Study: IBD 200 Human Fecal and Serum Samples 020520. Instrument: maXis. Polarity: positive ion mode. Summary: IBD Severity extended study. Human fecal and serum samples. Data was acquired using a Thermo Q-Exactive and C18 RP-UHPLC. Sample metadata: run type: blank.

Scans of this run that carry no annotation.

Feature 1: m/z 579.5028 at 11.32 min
124.086 903
235.124 789
249.106 736
277.140 999
278.278 798
282.275 622
294.321 929
323.304 886
337.153 631
461.283 701

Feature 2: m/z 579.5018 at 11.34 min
177.085 473
181.090 571
193.085 488
251.114 473
296.286 556
331.159 496
336.278 496
560.534 578
577.292 999
577.519 496

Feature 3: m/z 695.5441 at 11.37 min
137.008 55
281.106 46
640.556 48
676.602 73
692.404 57
692.511 243
693.453 68
693.521 999
693.610 229
695.536 736

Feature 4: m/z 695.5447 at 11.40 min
179.071 77
429.275 54
445.273 56
675.570 62
692.444 59
692.508 221
693.428 56
693.516 999
693.605 427
695.536 587

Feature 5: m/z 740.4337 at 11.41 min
175.133 671
255.155 602
267.116 602
433.290 785
679.548 908
737.594 809
737.640 641
738.447 785
738.507 740
738.644 999

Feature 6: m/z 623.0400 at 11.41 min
236.235 482
237.237 158
262.248 584
264.266 999
265.269 251
389.290 172
602.585 194
604.589 295
605.606 203
621.353 139

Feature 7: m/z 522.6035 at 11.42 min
207.029 999
219.100 669
225.044 748
237.107 826
263.125 574
293.135 723
307.157 826
351.180 897
480.513 621
507.410 661

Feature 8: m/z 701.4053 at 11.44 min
223.062 771
225.043 255
267.033 321
281.048 478
299.060 541
355.069 564
356.066 245
461.326 999
462.326 355
463.324 273

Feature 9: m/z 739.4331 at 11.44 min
139.005 300
156.102 288
434.289 370
454.295 308
681.545 292
735.551 350
736.583 358
737.424 395
737.548 838
737.601 999

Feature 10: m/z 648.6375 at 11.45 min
196.988 34
262.252 531
263.254 106
264.267 999
265.271 208
282.281 91
630.616 54
632.630 63
645.560 40
646.500 47

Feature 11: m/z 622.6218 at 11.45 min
236.237 399
262.253 324
264.267 999
265.276 144
280.265 94
282.278 211
455.998 117
477.992 113
540.001 465
558.010 95

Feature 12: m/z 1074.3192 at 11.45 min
355.068 848
356.068 277
357.064 246
371.098 999
372.098 410
373.097 201
429.085 483
430.084 211
445.116 444
446.117 249

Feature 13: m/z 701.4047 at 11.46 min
223.064 999
224.063 266
225.043 326
267.035 331
283.032 286
299.060 497
355.065 610
461.326 959
462.330 408
537.323 286

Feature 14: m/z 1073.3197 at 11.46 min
355.068 741
356.067 258
357.064 209
371.098 999
372.099 320
373.096 254
429.085 387
430.086 184
445.116 559
446.117 236

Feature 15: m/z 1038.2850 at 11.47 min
221.082 256
239.093 188
281.050 332
299.059 310
355.068 999
356.067 329
357.062 170
415.030 206
429.084 396
503.102 243

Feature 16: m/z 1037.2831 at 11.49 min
221.084 312
239.094 250
281.047 257
299.057 410
355.067 999
356.066 399
357.063 191
415.035 199
429.085 474
503.102 241

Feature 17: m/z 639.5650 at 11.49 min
137.008 281
153.003 349
179.001 197
264.269 257
265.269 182
283.263 201
311.291 203
389.286 242
407.298 160
637.530 999

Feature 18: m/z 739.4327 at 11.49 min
117.091 545
323.136 394
339.106 394
407.291 362
435.266 351
723.551 400
735.476 324
736.606 389
737.511 734
737.625 999

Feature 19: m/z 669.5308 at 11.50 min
263.093 280
269.151 291
283.262 316
311.297 571
339.223 387
507.418 747
508.412 314
667.348 392
667.493 999
667.594 399

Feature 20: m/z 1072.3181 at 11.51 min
299.060 199
355.068 816
356.067 293
357.063 154
371.098 999
372.098 430
373.094 183
429.084 492
445.116 437
446.116 147

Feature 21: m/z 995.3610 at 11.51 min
223.060 305
355.068 813
357.066 306
371.097 999
372.098 375
425.144 470
429.085 360
441.176 524
445.115 451
515.193 417

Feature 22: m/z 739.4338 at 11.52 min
117.090 522
233.175 598
369.212 496
679.538 643
680.540 700
681.545 490
736.642 732
737.492 668
737.549 726
737.603 999

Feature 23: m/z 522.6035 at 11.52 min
123.039 545
177.082 575
251.087 999
279.115 878
293.133 568
294.135 803
305.135 553
311.104 553
507.404 787
519.422 545

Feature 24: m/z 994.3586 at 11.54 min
355.067 973
371.099 999
372.099 420
425.148 701
429.086 502
430.085 425
441.175 850
442.176 396
499.162 402
515.190 381

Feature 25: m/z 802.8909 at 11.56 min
99.082 436
117.091 999
175.131 667
186.123 775
206.139 427
214.138 493
215.144 373
258.159 379
799.616 506
800.579 417

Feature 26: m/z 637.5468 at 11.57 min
137.007 999
153.003 977
262.254 543
264.268 923
265.268 345
281.101 524
283.259 649
311.288 532
407.307 568
635.138 546

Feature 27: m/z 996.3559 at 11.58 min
355.067 999
356.066 290
367.156 329
371.097 789
425.144 536
429.085 601
430.086 263
431.087 256
441.174 745
499.161 312

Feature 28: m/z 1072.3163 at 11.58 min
297.078 148
355.066 836
356.066 229
371.097 999
372.098 264
373.093 182
429.086 456
430.082 201
445.115 451
447.114 163

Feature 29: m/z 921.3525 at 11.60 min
185.114 939
186.123 699
355.064 966
359.018 653
371.100 879
441.174 726
496.224 686
917.935 813
918.606 786
918.948 999

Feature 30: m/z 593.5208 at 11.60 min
184.210 299
193.087 357
194.086 376
235.946 318
236.229 386
254.242 420
264.262 999
279.196 314
334.292 323
590.519 352

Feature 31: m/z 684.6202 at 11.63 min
137.008 346
153.003 324
171.013 234
173.008 155
389.289 290
390.289 136
407.296 999
408.297 309
409.299 264
684.614 223

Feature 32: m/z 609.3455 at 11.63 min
209.080 553
235.122 611
237.105 999
293.134 756
294.275 630
307.146 853
589.475 572
607.306 979
607.519 649

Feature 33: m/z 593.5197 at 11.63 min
82.064 274
197.079 285
236.233 999
262.250 329
295.142 377
323.143 395
335.145 238
405.221 252
405.259 242
591.347 373

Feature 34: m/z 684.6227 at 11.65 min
137.008 533
139.004 203
153.003 196
155.006 131
171.011 364
389.286 402
391.286 159
407.295 999
408.298 326
409.292 234

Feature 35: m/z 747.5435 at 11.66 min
81.031 76
679.538 999
680.534 537
681.546 443
682.561 90
701.525 142
703.545 98
745.413 112
745.508 111
745.555 105

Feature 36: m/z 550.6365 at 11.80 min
123.040 837
209.078 691
291.154 529
298.346 999
323.247 500
355.059 588
381.182 514
547.349 837
548.335 867
548.521 507

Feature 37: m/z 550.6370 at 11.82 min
123.039 731
237.113 608
263.126 608
283.220 818
295.150 746
298.346 999
323.242 514
481.261 789
547.337 854
548.472 681

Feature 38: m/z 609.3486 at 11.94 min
221.118 216
236.237 251
237.107 204
250.256 141
266.996 149
276.083 131
523.294 141
607.308 473
607.419 181
607.519 999

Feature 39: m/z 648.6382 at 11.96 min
262.254 373
263.249 176
264.267 999
265.271 81
280.256 51
281.259 95
282.272 123
403.170 57
630.609 135
645.475 84

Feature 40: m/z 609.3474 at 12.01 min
237.109 126
250.248 146
251.255 122
255.019 125
269.022 137
283.263 153
607.339 186
607.401 130
607.464 129
607.513 999

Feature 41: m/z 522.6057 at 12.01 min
181.083 837
196.104 487
209.076 437
219.093 431
293.135 999
293.167 693
298.348 568
375.188 456
463.185 468
520.265 524

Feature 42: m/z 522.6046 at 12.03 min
85.102 792
95.081 879
203.104 825
209.035 706
251.119 923
255.117 999
277.105 782
293.133 836
351.177 825
520.419 706

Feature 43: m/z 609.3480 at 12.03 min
197.074 136
236.235 214
251.085 120
423.193 126
607.324 260
607.517 999

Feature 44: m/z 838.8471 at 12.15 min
158.963 169
184.071 210
226.951 999
362.923 683
430.908 804
498.897 217
566.880 184
776.580 143
779.471 218
835.664 134

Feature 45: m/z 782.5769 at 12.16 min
86.097 45
146.982 186
184.074 999
577.526 65
599.504 189
600.509 69
601.514 42
722.546 82
723.493 161
724.500 104

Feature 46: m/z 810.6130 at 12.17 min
177.114 61
184.074 999
235.793 31
748.566 31
807.630 122
808.512 51
808.570 122
808.627 166
